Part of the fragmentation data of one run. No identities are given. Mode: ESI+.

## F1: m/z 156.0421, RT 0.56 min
> 156.0423 100
> 113.9637 85
> 72.9374 62
> 131.9742 43
> 90.9478 31
> 115.9644 19
> 130.0630 16
> 74.0967 16
> 133.9742 11
> 73.9378 6
> 132.9762 6
> 114.9661 5
> 56.0765 5

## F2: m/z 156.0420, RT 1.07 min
> 156.0423 100
> 113.9637 71
> 72.9374 54
> 131.9742 35
> 90.9479 27
> 74.0966 16
> 130.0625 12
> 115.9640 11
> 114.9646 8
> 108.9578 8
> 132.9753 7
> 112.0140 5
> 87.8680 5

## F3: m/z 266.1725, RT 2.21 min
> 266.1723 100
> 209.0798 10
> 222.0237 8
> 242.2922 7
> 91.9555 7
> 50.0047 5

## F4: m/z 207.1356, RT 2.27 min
> 115.9642 100
> 207.1359 86
> 133.9747 33
> 84.9599 14
> 184.0018 11
> 165.1136 10
> 149.0599 10
> 165.9908 8
> 189.1259 7
> 75.9047 6
> 177.8089 6
> 52.0160 5

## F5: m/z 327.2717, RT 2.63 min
> 95.0160 100
> 77.0057 16
> 123.0419 16
> 137.0578 9
> 70.0598 7
> 257.9187 7
> 196.0898 6
> 67.9014 6
> 51.9051 5
> 64.9775 5

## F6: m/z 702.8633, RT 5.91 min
> 226.9518 100
> 158.9640 60
> 90.9766 49
> 362.9283 16
> 430.9128 4
> 254.2662 4
> 389.6827 4
> 203.9867 4
> 312.3152 4
> 537.9706 4
> 294.9391 3
> 54.9606 3

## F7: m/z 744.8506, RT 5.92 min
> 200.9524 100
> 64.9778 46
> 336.9263 25
> 404.9153 10
> 226.9508 7
> 515.0034 5
> 538.6906 5
> 433.0274 5
> 531.4370 4
> 90.9764 4
> 273.7985 4
> 209.0650 4
> 239.7507 4
> 70.0612 3

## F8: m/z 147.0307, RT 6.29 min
> 124.0150 100
> 123.9644 21
> 142.0256 13
> 122.0192 5
> 97.0076 4
> 64.9276 4
> 147.0312 4
> 123.0232 1
> 125.0181 1
> 105.9539 1

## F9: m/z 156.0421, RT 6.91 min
> 156.0422 100
> 113.9637 88
> 72.9374 67
> 131.9742 44
> 90.9476 33
> 74.0967 16
> 114.9660 16
> 132.9768 10
> 130.0625 9
> 115.9642 7
> 126.9556 6
> 133.9739 5

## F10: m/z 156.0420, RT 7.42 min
> 156.0421 100
> 113.9638 83
> 72.9374 56
> 131.9743 40
> 90.9476 29
> 74.0966 16
> 130.0628 11
> 114.9654 10
> 115.9641 8
> 132.9757 7
> 73.9379 7
> 73.9586 6
> 98.8977 5
> 91.9928 5

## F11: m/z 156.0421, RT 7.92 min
> 156.0422 100
> 113.9637 66
> 72.9375 41
> 131.9743 26
> 90.9478 21
> 74.0966 12
> 130.0629 10
> 114.9662 9
> 139.9818 7
> 115.9639 7
> 101.9856 7
> 153.0674 6
> 108.8969 6

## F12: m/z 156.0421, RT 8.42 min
> 156.0422 100
> 113.9638 62
> 72.9374 43
> 131.9741 30
> 90.9477 27
> 74.0968 12
> 130.0629 10
> 114.9657 8
> 115.9635 7
> 139.9824 5
> 109.9949 5
> 55.0550 5
> 62.0497 5
> 61.0246 4

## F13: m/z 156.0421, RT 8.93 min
> 156.0422 100
> 113.9637 55
> 72.9374 37
> 131.9743 35
> 90.9476 18
> 130.0631 11
> 74.0967 9
> 114.9655 7
> 115.9638 7
> 108.9582 5

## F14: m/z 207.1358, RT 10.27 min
> 115.9641 100
> 207.1359 76
> 133.9746 45
> 84.9598 25
> 184.0012 18
> 149.0597 15
> 148.0875 8
> 94.8885 7

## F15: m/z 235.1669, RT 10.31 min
> 235.1671 100
> 106.0244 5
> 122.9143 4
> 65.9341 4
> 197.9133 4
> 73.9018 4

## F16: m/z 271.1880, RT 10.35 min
> 271.1881 100
> 254.2481 47
> 100.0757 6
> 86.0599 4
> 57.0702 1

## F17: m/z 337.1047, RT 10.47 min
> 337.1041 100
> 64.9778 21
> 315.6816 7
> 174.8040 7
> 279.1539 6
> 78.9411 6

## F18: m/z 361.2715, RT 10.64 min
> 361.2711 100
> 224.8392 8
> 347.6664 8
> 67.9385 6

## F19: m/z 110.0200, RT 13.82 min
> 87.0042 100
> 96.0093 11
> 77.9990 8
> 69.0451 5
> 83.0605 5
> 68.0499 4
> 93.0447 4
> 86.0065 4
> 72.9375 4
> 70.0654 3
> 90.9478 3
> 82.0653 2
> 70.0290 2
> 67.0546 2
> 88.0043 1
> 81.0700 1
> 92.0493 1
> 79.0544 1

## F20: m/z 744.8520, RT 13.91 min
> 200.9523 100
> 64.9779 38
> 336.9291 27
> 226.9510 9
> 246.1896 5
> 417.8634 5
> 177.8614 5
> 490.9191 5
> 91.8645 4
> 59.0814 4
> 61.0339 4

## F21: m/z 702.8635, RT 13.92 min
> 226.9516 100
> 158.9642 54
> 90.9766 47
> 362.9272 16
> 226.9304 8
> 580.1317 5
> 294.9373 4
> 188.9371 4
> 192.9388 4
> 266.8312 4
> 322.7664 4
> 112.8799 4
> 98.9564 4
> 190.1427 4

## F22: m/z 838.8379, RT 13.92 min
> 226.9516 100
> 158.9640 54
> 90.9768 26
> 362.9272 22
> 430.9111 10
> 762.3356 8
> 61.9697 5

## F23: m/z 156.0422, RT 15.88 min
> 156.0423 100
> 113.9638 71
> 72.9376 50
> 90.9479 39
> 131.9743 37
> 74.0967 19
> 130.0628 15
> 115.9641 11
> 114.9668 10
> 108.9582 9

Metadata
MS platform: Q Exactive
Run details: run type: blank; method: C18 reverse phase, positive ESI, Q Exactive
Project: SD Zoo - Rhino fecal samples 2019
Repository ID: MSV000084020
